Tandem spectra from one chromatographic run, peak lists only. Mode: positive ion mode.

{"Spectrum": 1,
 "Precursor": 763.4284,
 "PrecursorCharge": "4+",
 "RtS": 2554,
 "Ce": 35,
 "mz": [630.611, 638.397, 665.670, 702.402, 730.743, 731.702, 732.575, 737.306, 750.877, 820.942, 850.863, 851.763, 863.702, 887.330, 892.066, 896.498, 936.342, 974.018, 1916.955, 1924.874, 1947.506, 1958.913, 1961.339, 1968.795, 1972.171, 1981.963, 1982.956, 1997.782],
 "I": [3, 3, 9, 22, 100, 14, 3, 3, 5, 8, 22, 3, 6, 17, 6, 11, 67, 12, 4, 3, 4, 12, 3, 3, 3, 4, 5, 8]}

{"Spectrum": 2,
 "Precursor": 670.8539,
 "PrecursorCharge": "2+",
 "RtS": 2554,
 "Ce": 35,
 "mz": [201.027, 255.142, 300.166, 418.264, 435.272, 439.962, 463.184, 521.380, 570.878, 604.900, 634.466, 635.480, 689.486, 707.346, 781.456, 861.587, 878.513, 879.617, 1041.601, 1042.474],
 "I": [2, 3, 9, 4, 7, 6, 16, 25, 9, 2, 29, 3, 4, 19, 4, 3, 100, 13, 27, 4]}

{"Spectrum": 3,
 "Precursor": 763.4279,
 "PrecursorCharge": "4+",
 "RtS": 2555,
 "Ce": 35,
 "mz": [665.899, 702.566, 730.856, 731.925, 750.979, 820.996, 851.276, 863.820, 887.461, 936.574, 974.196],
 "I": [7, 23, 100, 3, 10, 4, 3, 7, 26, 59, 11]}

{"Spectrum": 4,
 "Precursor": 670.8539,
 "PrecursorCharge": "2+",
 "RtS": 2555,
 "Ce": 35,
 "mz": [200.904, 255.072, 300.060, 418.379, 435.332, 440.002, 445.178, 463.172, 464.307, 521.557, 560.410, 571.051, 605.104, 634.430, 635.573, 689.323, 707.372, 708.506, 781.600, 861.498, 878.508, 879.536, 880.644, 1041.636, 1042.672],
 "I": [2, 4, 13, 5, 9, 7, 2, 20, 5, 35, 2, 12, 3, 34, 6, 3, 22, 8, 3, 3, 100, 36, 2, 25, 11]}

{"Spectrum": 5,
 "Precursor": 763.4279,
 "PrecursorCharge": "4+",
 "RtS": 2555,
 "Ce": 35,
 "mz": [638.508, 712.587, 713.230, 714.049, 730.881, 737.069, 850.682, 851.443, 891.491, 896.343, 1922.481, 1925.721, 1942.358, 1949.500, 1950.573, 1953.239, 1956.319, 1959.606, 1965.919, 1967.675, 1973.911, 1980.612, 1985.277, 1988.858, 1991.628, 1994.451, 1997.583, 1999.018],
 "I": [23, 15, 22, 15, 26, 14, 97, 30, 26, 100, 16, 67, 15, 28, 26, 36, 30, 19, 23, 46, 22, 22, 63, 15, 17, 19, 16, 26]}

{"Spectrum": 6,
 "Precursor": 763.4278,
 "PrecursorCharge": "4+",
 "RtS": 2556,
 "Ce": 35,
 "mz": [665.851, 702.391, 723.859, 730.758, 732.354, 750.900, 801.532, 820.938, 850.885, 863.661, 887.330, 896.494, 936.393, 974.231, 1888.695, 1960.058, 1974.470, 1977.199, 1979.236, 1987.610, 1995.628],
 "I": [9, 19, 3, 100, 4, 10, 2, 4, 11, 8, 24, 5, 60, 13, 2, 5, 3, 2, 5, 3, 6]}

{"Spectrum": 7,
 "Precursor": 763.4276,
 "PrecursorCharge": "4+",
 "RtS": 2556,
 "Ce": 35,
 "mz": [665.840, 702.561, 730.897, 751.106, 821.188, 863.728, 887.480, 936.526, 974.233, 1967.811, 1980.069, 1986.584],
 "I": [8, 27, 100, 6, 3, 6, 19, 49, 13, 2, 3, 6]}

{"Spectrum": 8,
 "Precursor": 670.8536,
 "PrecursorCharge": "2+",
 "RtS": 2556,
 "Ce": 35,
 "mz": [255.057, 300.149, 418.248, 435.113, 439.804, 445.265, 463.236, 521.372, 570.792, 604.827, 634.440, 689.497, 707.395, 708.473, 781.549, 878.517, 879.530, 1041.604, 1042.618, 1140.463],
 "I": [4, 8, 4, 5, 6, 2, 16, 30, 10, 3, 32, 3, 20, 3, 3, 100, 14, 22, 4, 3]}

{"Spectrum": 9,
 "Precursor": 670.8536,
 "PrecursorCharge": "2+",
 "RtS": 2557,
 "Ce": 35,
 "mz": [201.068, 255.070, 300.039, 418.256, 435.309, 439.853, 445.186, 463.155, 464.292, 521.548, 570.865, 571.488, 604.773, 634.457, 635.488, 689.384, 707.378, 708.333, 781.450, 804.457, 861.557, 878.529, 879.527, 1041.580, 1042.571, 1140.597],
 "I": [2, 7, 15, 5, 9, 8, 2, 19, 2, 33, 9, 6, 3, 35, 7, 3, 20, 6, 3, 2, 4, 100, 43, 25, 12, 3]}

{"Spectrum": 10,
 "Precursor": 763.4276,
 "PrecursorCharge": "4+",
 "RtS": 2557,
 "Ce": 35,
 "mz": [665.917, 702.645, 730.964, 751.144, 821.110, 863.895, 887.668, 936.610, 974.281, 1950.996, 1985.013],
 "I": [7, 28, 100, 7, 5, 7, 18, 47, 13, 8, 2]}

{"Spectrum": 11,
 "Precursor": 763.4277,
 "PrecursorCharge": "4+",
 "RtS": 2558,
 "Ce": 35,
 "mz": [665.911, 702.667, 730.947, 751.193, 821.004, 863.842, 887.058, 887.697, 936.017, 936.651, 974.283],
 "I": [7, 31, 100, 8, 4, 9, 2, 16, 3, 43, 10]}

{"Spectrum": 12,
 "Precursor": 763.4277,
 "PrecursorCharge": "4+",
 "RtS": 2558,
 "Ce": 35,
 "mz": [516.850, 630.466, 637.998, 638.629, 680.189, 712.896, 730.619, 736.822, 818.652, 844.830, 850.585, 851.213, 883.878, 891.818, 896.083, 896.839, 916.500, 936.402, 982.032, 1032.828, 1932.260, 1947.754, 1955.319, 1961.129, 1968.368, 1983.694, 1997.481, 1998.568],
 "I": [9, 21, 12, 23, 11, 43, 39, 28, 14, 11, 100, 63, 10, 43, 69, 24, 36, 12, 17, 9, 9, 11, 25, 11, 16, 17, 53, 35]}

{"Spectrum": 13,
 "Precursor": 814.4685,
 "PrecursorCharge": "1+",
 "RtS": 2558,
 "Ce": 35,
 "mz": [358.259, 438.197, 456.321, 471.240, 508.406, 525.178, 536.233, 551.187, 552.502, 553.257, 570.344, 602.293, 621.310, 631.290, 638.333, 648.491, 649.322, 655.426, 666.284, 683.451, 762.587, 779.303, 780.377, 796.569, 797.522],
 "I": [2, 3, 5, 6, 2, 2, 5, 2, 5, 14, 16, 9, 9, 3, 10, 7, 27, 4, 100, 94, 4, 14, 4, 12, 18]}

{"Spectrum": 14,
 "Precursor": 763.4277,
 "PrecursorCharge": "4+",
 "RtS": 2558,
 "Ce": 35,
 "mz": [665.956, 702.765, 730.985, 732.227, 751.165, 821.252, 863.941, 887.631, 936.703, 974.406],
 "I": [7, 23, 100, 2, 8, 4, 6, 15, 47, 11]}

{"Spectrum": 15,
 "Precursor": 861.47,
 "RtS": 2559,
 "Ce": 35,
 "mz": [258.141, 328.227, 354.059, 355.195, 371.155, 405.211, 421.189, 437.272, 439.269, 449.148, 457.436, 489.147, 506.213, 516.217, 517.217, 534.342, 550.219, 567.452, 584.349, 585.392, 631.459, 702.548, 712.446, 713.480, 730.400, 815.421, 843.380, 844.528],
 "I": [6, 17, 3, 3, 2, 7, 5, 3, 2, 6, 8, 4, 9, 5, 5, 88, 5, 13, 3, 13, 5, 5, 3, 5, 100, 2, 31, 7]}

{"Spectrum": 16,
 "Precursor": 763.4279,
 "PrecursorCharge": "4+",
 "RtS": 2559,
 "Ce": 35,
 "mz": [581.137, 630.722, 638.332, 663.138, 702.436, 712.711, 730.581, 736.985, 850.506, 851.119, 863.858, 883.372, 887.108, 891.889, 896.274, 916.417, 936.237, 974.024, 982.107, 984.476, 1898.882, 1937.063, 1939.009, 1961.107, 1974.374, 1979.814, 1988.673, 1992.810],
 "I": [12, 19, 20, 9, 24, 13, 87, 16, 98, 76, 15, 11, 13, 31, 100, 11, 44, 9, 12, 8, 24, 9, 23, 12, 14, 22, 12, 25]}

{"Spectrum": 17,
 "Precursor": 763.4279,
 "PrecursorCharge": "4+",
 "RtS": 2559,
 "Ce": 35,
 "mz": [665.896, 702.648, 730.934, 732.466, 751.113, 821.090, 863.880, 887.495, 936.559, 974.321, 1952.740],
 "I": [8, 30, 100, 4, 5, 4, 5, 20, 50, 10, 4]}

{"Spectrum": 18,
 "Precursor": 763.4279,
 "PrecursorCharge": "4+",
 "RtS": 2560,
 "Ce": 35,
 "mz": [665.969, 702.682, 730.993, 732.324, 751.089, 821.210, 863.945, 887.464, 888.125, 936.487, 937.091, 974.423, 1990.026],
 "I": [6, 25, 100, 3, 7, 4, 6, 8, 6, 34, 13, 10, 4]}

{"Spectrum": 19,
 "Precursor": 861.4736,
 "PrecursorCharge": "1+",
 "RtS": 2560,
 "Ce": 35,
 "mz": [258.192, 292.158, 328.206, 354.078, 405.198, 421.330, 437.113, 439.274, 449.301, 457.312, 489.340, 506.234, 516.252, 517.136, 534.352, 550.161, 567.456, 584.152, 585.400, 588.337, 631.332, 702.563, 712.357, 713.379, 730.456, 825.776, 843.452, 844.505],
 "I": [5, 5, 18, 5, 7, 6, 4, 3, 6, 8, 3, 7, 4, 5, 91, 7, 11, 5, 18, 2, 6, 4, 4, 7, 100, 3, 34, 7]}

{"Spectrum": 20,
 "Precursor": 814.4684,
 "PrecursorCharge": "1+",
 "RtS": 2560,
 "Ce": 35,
 "mz": [358.192, 438.122, 456.290, 471.307, 508.307, 525.378, 535.668, 536.357, 552.524, 553.304, 570.333, 585.347, 602.310, 621.447, 631.456, 638.369, 648.431, 649.318, 655.283, 665.733, 666.370, 683.398, 762.394, 778.780, 779.469, 780.445, 796.563, 797.514],
 "I": [2, 2, 5, 6, 2, 3, 3, 4, 4, 16, 14, 2, 8, 8, 4, 9, 7, 29, 6, 17, 89, 100, 5, 2, 11, 2, 13, 17]}

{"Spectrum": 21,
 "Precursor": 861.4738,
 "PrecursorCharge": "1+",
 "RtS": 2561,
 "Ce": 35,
 "mz": [258.021, 292.060, 328.232, 354.187, 405.234, 421.196, 437.235, 439.200, 449.279, 457.347, 489.166, 506.164, 516.340, 517.243, 534.276, 549.921, 567.396, 584.101, 585.359, 631.339, 702.319, 712.536, 713.471, 730.421, 815.426, 826.025, 843.444, 844.412],
 "I": [8, 3, 22, 4, 7, 4, 5, 2, 10, 11, 3, 12, 5, 5, 100, 4, 12, 3, 17, 7, 3, 5, 6, 95, 3, 4, 38, 5]}

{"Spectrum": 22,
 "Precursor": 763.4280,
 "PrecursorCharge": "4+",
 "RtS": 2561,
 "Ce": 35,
 "mz": [665.880, 702.672, 730.915, 732.299, 751.133, 821.461, 863.897, 887.568, 936.623, 974.361, 1975.211],
 "I": [7, 21, 100, 3, 7, 3, 5, 19, 50, 11, 3]}

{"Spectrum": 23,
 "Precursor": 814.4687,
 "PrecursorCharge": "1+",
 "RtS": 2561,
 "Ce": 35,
 "mz": [358.208, 456.348, 471.124, 508.296, 525.412, 536.297, 551.322, 552.263, 553.345, 567.149, 570.199, 584.637, 602.352, 621.331, 631.311, 638.280, 648.427, 649.381, 655.347, 665.548, 666.341, 683.391, 762.326, 779.327, 780.480, 796.541, 797.496],
 "I": [3, 3, 5, 3, 2, 5, 2, 2, 17, 2, 14, 2, 8, 9, 3, 8, 5, 27, 5, 11, 82, 100, 3, 10, 4, 12, 17]}

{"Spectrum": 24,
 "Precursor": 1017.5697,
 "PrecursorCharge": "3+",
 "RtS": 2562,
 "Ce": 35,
 "mz": [643.495, 682.286, 839.568, 887.641, 927.158, 930.280, 936.457, 937.088, 964.806, 968.331, 974.305, 1041.505, 1060.483, 1082.964, 1125.938, 1139.440, 1204.955, 1231.059, 1261.822, 1295.038, 1296.002, 1311.499, 1330.701, 1404.109, 1688.962, 1689.954, 1909.242, 1983.713],
 "I": [10, 10, 14, 18, 9, 9, 34, 18, 11, 17, 100, 14, 15, 8, 23, 14, 42, 26, 11, 13, 8, 12, 15, 12, 14, 11, 28, 11]}

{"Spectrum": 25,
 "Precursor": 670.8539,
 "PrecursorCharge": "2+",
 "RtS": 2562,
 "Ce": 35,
 "mz": [200.967, 255.169, 300.119, 418.351, 435.236, 436.342, 440.069, 445.229, 463.201, 464.294, 521.513, 522.422, 570.855, 571.523, 605.112, 634.432, 635.477, 689.336, 707.408, 708.350, 781.514, 878.568, 879.545, 880.535, 1041.586, 1042.628, 1043.658, 1140.621],
 "I": [3, 5, 12, 4, 11, 2, 5, 2, 24, 6, 33, 4, 10, 8, 3, 37, 12, 3, 21, 9, 4, 100, 53, 8, 21, 12, 3, 3]}

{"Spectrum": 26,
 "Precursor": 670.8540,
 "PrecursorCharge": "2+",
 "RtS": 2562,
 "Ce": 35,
 "mz": [201.067, 255.051, 300.086, 301.078, 418.173, 435.207, 436.305, 440.068, 463.156, 464.253, 521.528, 522.474, 571.044, 571.867, 605.096, 634.449, 635.493, 689.424, 707.420, 708.394, 781.506, 861.457, 878.501, 879.575, 880.551, 1041.594, 1042.587, 1043.660],
 "I": [3, 6, 15, 3, 6, 7, 3, 8, 21, 7, 41, 4, 18, 4, 4, 34, 18, 3, 23, 11, 4, 4, 100, 65, 14, 19, 15, 4]}

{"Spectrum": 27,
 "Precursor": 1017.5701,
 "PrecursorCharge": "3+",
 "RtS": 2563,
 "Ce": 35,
 "mz": [643.453, 682.169, 839.564, 887.381, 936.638, 974.211, 984.857, 1041.506, 1060.803, 1082.867, 1106.944, 1126.414, 1139.327, 1205.020, 1205.818, 1261.482, 1295.127, 1311.045, 1330.817, 1362.974, 1688.977, 1690.012, 1953.212, 1958.705, 1972.849, 1978.064, 1980.226, 1996.350],
 "I": [10, 14, 22, 20, 59, 100, 11, 26, 11, 11, 11, 16, 13, 25, 9, 13, 10, 10, 13, 15, 12, 8, 17, 18, 10, 9, 28, 9]}

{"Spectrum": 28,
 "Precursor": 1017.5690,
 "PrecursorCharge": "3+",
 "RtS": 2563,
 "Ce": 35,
 "mz": [643.469, 682.322, 839.570, 887.332, 927.313, 936.608, 964.867, 974.054, 974.691, 985.604, 1000.533, 1041.478, 1060.316, 1106.900, 1125.949, 1126.681, 1139.431, 1204.945, 1205.760, 1230.875, 1261.933, 1295.632, 1310.990, 1330.520, 1404.761, 1688.896, 1690.030, 1963.513],
 "I": [12, 28, 25, 14, 20, 79, 11, 70, 100, 12, 13, 16, 20, 15, 32, 12, 18, 39, 20, 19, 18, 11, 19, 17, 13, 24, 16, 26]}

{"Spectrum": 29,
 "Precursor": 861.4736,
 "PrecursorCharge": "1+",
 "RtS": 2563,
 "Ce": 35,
 "mz": [258.138, 292.093, 328.235, 354.103, 405.164, 421.271, 449.187, 457.261, 506.290, 516.243, 517.224, 534.267, 535.329, 550.252, 567.438, 568.478, 584.323, 585.307, 586.338, 631.314, 712.372, 713.320, 730.395, 731.408, 815.552, 826.463, 843.455, 844.473],
 "I": [5, 3, 17, 4, 9, 4, 6, 10, 8, 5, 8, 100, 21, 4, 11, 4, 3, 17, 5, 7, 3, 6, 91, 29, 3, 3, 37, 18]}

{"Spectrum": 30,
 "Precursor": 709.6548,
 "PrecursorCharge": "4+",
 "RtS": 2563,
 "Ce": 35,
 "mz": [612.078, 648.749, 676.943, 677.691, 679.239, 749.350, 791.956, 815.615, 864.658, 902.421, 1983.567, 1991.260, 1993.995],
 "I": [6, 19, 100, 5, 4, 3, 4, 16, 45, 21, 5, 3, 5]}

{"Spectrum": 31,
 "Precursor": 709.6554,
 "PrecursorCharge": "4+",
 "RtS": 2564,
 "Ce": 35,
 "mz": [611.976, 648.705, 676.965, 677.920, 679.191, 792.063, 815.673, 864.631, 865.751, 902.392, 1917.440, 1950.239, 1990.673, 1992.187],
 "I": [8, 23, 100, 5, 6, 8, 17, 53, 2, 26, 4, 3, 12, 4]}

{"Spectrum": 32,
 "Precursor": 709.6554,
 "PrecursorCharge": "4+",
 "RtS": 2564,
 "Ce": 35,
 "mz": [611.984, 648.787, 677.048, 678.074, 679.302, 749.425, 792.194, 815.802, 864.775, 902.474, 1950.970, 1992.093, 1997.910],
 "I": [8, 27, 100, 4, 7, 3, 5, 19, 60, 28, 3, 2, 3]}

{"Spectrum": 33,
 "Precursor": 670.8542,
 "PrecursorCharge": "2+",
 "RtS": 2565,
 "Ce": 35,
 "mz": [255.125, 300.085, 301.117, 418.304, 435.289, 439.822, 440.434, 463.169, 464.288, 521.598, 522.439, 560.331, 570.852, 571.564, 605.138, 634.463, 635.461, 689.457, 707.442, 708.442, 781.475, 861.485, 878.548, 879.488, 880.482, 1041.603, 1042.535, 1043.665],
 "I": [4, 14, 2, 3, 10, 3, 3, 21, 6, 44, 5, 2, 9, 11, 4, 39, 14, 3, 26, 10, 3, 2, 100, 50, 11, 25, 16, 4]}

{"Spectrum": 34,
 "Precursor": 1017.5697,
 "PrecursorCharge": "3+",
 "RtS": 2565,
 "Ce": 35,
 "mz": [643.513, 682.221, 839.580, 887.499, 927.001, 936.435, 937.065, 959.090, 968.091, 968.834, 974.238, 1041.420, 1060.465, 1082.973, 1107.046, 1126.229, 1139.362, 1204.955, 1230.634, 1231.544, 1261.485, 1311.583, 1362.594, 1689.015, 1912.958, 1951.274, 1992.847, 1999.404],
 "I": [15, 13, 13, 25, 11, 60, 10, 8, 11, 10, 100, 24, 15, 9, 9, 13, 12, 41, 9, 11, 21, 10, 9, 20, 12, 16, 9, 21]}

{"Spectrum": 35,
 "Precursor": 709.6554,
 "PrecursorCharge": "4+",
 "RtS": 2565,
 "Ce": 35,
 "mz": [611.830, 648.563, 676.893, 677.988, 679.114, 749.227, 791.874, 815.538, 864.602, 902.274, 1901.205, 1958.234, 1966.457, 1985.910, 1999.558],
 "I": [6, 18, 100, 3, 8, 4, 8, 18, 52, 19, 4, 3, 3, 2, 4]}

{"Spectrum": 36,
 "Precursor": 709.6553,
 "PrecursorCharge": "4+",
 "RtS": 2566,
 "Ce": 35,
 "mz": [612.011, 648.710, 677.048, 679.219, 749.343, 791.942, 815.670, 864.679, 902.429, 1983.012, 1995.848],
 "I": [6, 21, 100, 4, 3, 5, 19, 54, 22, 4, 3]}

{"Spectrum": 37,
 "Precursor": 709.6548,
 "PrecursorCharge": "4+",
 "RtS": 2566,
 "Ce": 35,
 "mz": [612.022, 648.804, 677.065, 678.357, 679.375, 749.355, 791.986, 815.732, 864.764, 902.468],
 "I": [6, 25, 100, 3, 6, 5, 6, 18, 52, 22]}

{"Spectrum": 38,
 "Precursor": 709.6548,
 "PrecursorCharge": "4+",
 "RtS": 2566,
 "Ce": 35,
 "mz": [611.944, 648.632, 676.858, 677.797, 679.302, 749.092, 792.018, 815.537, 864.574, 902.341, 1944.474, 1955.022, 1958.665, 1962.661, 1975.551, 1985.963, 1987.031, 1988.181, 1994.265, 1995.242, 1998.258],
 "I": [7, 20, 100, 4, 5, 5, 3, 19, 53, 30, 3, 4, 5, 7, 3, 2, 5, 2, 2, 3, 4]}

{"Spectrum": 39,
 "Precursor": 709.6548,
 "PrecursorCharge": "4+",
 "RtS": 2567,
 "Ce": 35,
 "mz": [612.015, 648.808, 677.142, 678.325, 679.414, 749.341, 792.108, 815.819, 864.831, 902.591, 1984.087, 1993.907],
 "I": [7, 24, 100, 2, 6, 4, 6, 16, 47, 21, 8, 5]}

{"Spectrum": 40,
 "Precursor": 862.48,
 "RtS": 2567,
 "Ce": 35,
 "mz": [258.058, 328.229, 354.295, 405.212, 421.188, 437.108, 449.209, 457.268, 458.319, 489.259, 506.241, 516.315, 517.195, 534.267, 535.302, 550.002, 567.355, 568.478, 585.313, 586.319, 631.352, 702.415, 712.354, 713.358, 730.415, 731.404, 843.475, 844.467],
 "I": [6, 15, 4, 7, 4, 5, 5, 11, 3, 3, 9, 4, 7, 100, 17, 3, 8, 4, 19, 4, 6, 3, 4, 7, 91, 30, 36, 17]}

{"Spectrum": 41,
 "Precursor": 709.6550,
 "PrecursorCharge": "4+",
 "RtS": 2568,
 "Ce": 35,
 "mz": [612.038, 648.775, 677.011, 677.988, 679.208, 792.034, 815.774, 864.780, 902.528, 1990.622, 1995.296, 1997.373],
 "I": [9, 25, 100, 4, 7, 8, 21, 59, 22, 4, 11, 4]}

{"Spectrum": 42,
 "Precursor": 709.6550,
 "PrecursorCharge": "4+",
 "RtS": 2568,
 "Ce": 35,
 "mz": [611.970, 648.583, 676.893, 677.552, 679.103, 749.191, 791.973, 815.524, 864.576, 902.214, 1924.773, 1925.875, 1950.734, 1977.186, 1982.411, 1988.000, 1990.996, 1993.161, 1994.491, 1996.460, 1998.558],
 "I": [5, 27, 100, 5, 9, 5, 11, 18, 56, 26, 40, 3, 3, 4, 11, 3, 4, 4, 8, 4, 2]}

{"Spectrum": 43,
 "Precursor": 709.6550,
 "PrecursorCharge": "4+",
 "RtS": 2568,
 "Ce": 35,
 "mz": [611.915, 648.788, 677.102, 677.899, 679.276, 749.150, 792.117, 815.897, 864.918, 902.640, 1919.584, 1932.069, 1954.275, 1965.646, 1997.210],
 "I": [4, 29, 100, 7, 6, 2, 6, 23, 55, 26, 9, 4, 11, 3, 5]}

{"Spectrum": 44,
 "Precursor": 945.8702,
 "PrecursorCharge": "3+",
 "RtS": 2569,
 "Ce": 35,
 "mz": [574.517, 815.909, 844.970, 855.372, 859.054, 864.794, 893.089, 896.396, 902.572, 1018.338, 1041.791, 1123.428, 1139.489, 1147.825, 1187.622, 1205.031, 1205.862, 1223.284, 1261.468, 1296.549, 1297.377, 1311.173, 1921.035, 1954.745, 1963.891, 1970.085, 1971.514, 1987.969],
 "I": [6, 22, 5, 10, 4, 61, 6, 4, 100, 13, 4, 9, 9, 4, 10, 25, 5, 13, 8, 16, 6, 14, 4, 13, 8, 6, 28, 5]}

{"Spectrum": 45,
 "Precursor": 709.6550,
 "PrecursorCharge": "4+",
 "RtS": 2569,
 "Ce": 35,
 "mz": [612.466, 648.905, 677.201, 678.599, 679.417, 749.546, 792.230, 815.996, 865.021, 902.711, 1968.236, 1986.627, 1987.827],
 "I": [6, 27, 100, 3, 5, 4, 6, 20, 55, 27, 8, 3, 5]}

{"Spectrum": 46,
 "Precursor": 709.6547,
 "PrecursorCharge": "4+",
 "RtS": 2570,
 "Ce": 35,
 "mz": [612.251, 648.827, 677.136, 678.207, 679.078, 679.773, 749.409, 792.137, 815.864, 864.901, 902.632, 1939.279, 1984.103, 1984.916, 1998.206],
 "I": [4, 23, 100, 4, 4, 2, 5, 4, 16, 49, 25, 3, 2, 3, 9]}

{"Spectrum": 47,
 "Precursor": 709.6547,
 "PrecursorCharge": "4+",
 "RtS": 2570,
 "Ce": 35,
 "mz": [612.117, 648.917, 677.238, 679.386, 749.633, 792.246, 815.953, 864.484, 865.093, 902.741, 1987.565, 1992.069, 1996.485],
 "I": [3, 27, 100, 5, 3, 4, 15, 4, 43, 22, 2, 3, 11]}

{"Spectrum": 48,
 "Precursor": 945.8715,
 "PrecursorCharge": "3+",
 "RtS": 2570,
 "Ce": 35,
 "mz": [574.683, 624.479, 815.873, 845.165, 855.514, 864.780, 887.637, 893.220, 902.568, 1018.413, 1041.336, 1123.514, 1139.335, 1147.664, 1187.887, 1205.012, 1205.803, 1222.694, 1223.335, 1262.043, 1296.506, 1297.389, 1311.041, 1931.912, 1976.680, 1990.528, 1993.127, 1996.793],
 "I": [4, 5, 26, 5, 10, 49, 4, 7, 100, 10, 6, 10, 5, 5, 10, 30, 4, 7, 10, 10, 20, 4, 9, 8, 5, 16, 10, 13]}

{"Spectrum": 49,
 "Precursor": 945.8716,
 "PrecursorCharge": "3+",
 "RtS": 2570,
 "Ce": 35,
 "mz": [815.871, 855.633, 864.679, 865.373, 893.471, 896.870, 902.639, 1018.359, 1083.354, 1107.036, 1123.407, 1187.622, 1205.171, 1206.067, 1222.997, 1223.801, 1261.804, 1296.345, 1297.279, 1311.295, 1921.272, 1947.836, 1960.607, 1962.918, 1978.116, 1979.829, 1983.884, 1998.064],
 "I": [30, 11, 48, 24, 7, 8, 100, 7, 5, 5, 8, 8, 24, 8, 10, 5, 6, 14, 12, 12, 5, 16, 5, 9, 9, 5, 10, 6]}

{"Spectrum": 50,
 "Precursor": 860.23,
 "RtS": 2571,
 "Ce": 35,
 "mz": [522.344, 549.487, 571.924, 590.019, 634.570, 664.660, 671.444, 672.247, 673.689, 681.766, 688.466, 715.985, 737.920, 740.840, 744.390, 752.000, 753.833, 760.825, 790.585, 799.366, 809.766, 820.579, 824.800, 827.251, 832.475, 835.388, 843.320, 844.655],
 "I": [12, 6, 11, 4, 7, 5, 6, 9, 4, 5, 4, 4, 5, 13, 7, 13, 10, 14, 75, 5, 15, 15, 6, 100, 7, 6, 5, 7]}

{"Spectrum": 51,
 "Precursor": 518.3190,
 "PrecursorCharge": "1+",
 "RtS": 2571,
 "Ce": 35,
 "mz": [159.061, 187.038, 201.092, 219.196, 255.071, 274.019, 300.160, 314.117, 332.163, 342.056, 359.279, 369.187, 387.180, 454.250, 464.163, 472.457, 482.183, 500.258],
 "I": [4, 16, 8, 7, 14, 3, 53, 7, 64, 4, 5, 29, 100, 3, 11, 5, 34, 69]}

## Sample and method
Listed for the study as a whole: food metagenome, blank sample
Instrument: LTQ-FT (Thermo Fisher Scientific)
Sample: food: Yogurt; organism: food metagenome
Dataset: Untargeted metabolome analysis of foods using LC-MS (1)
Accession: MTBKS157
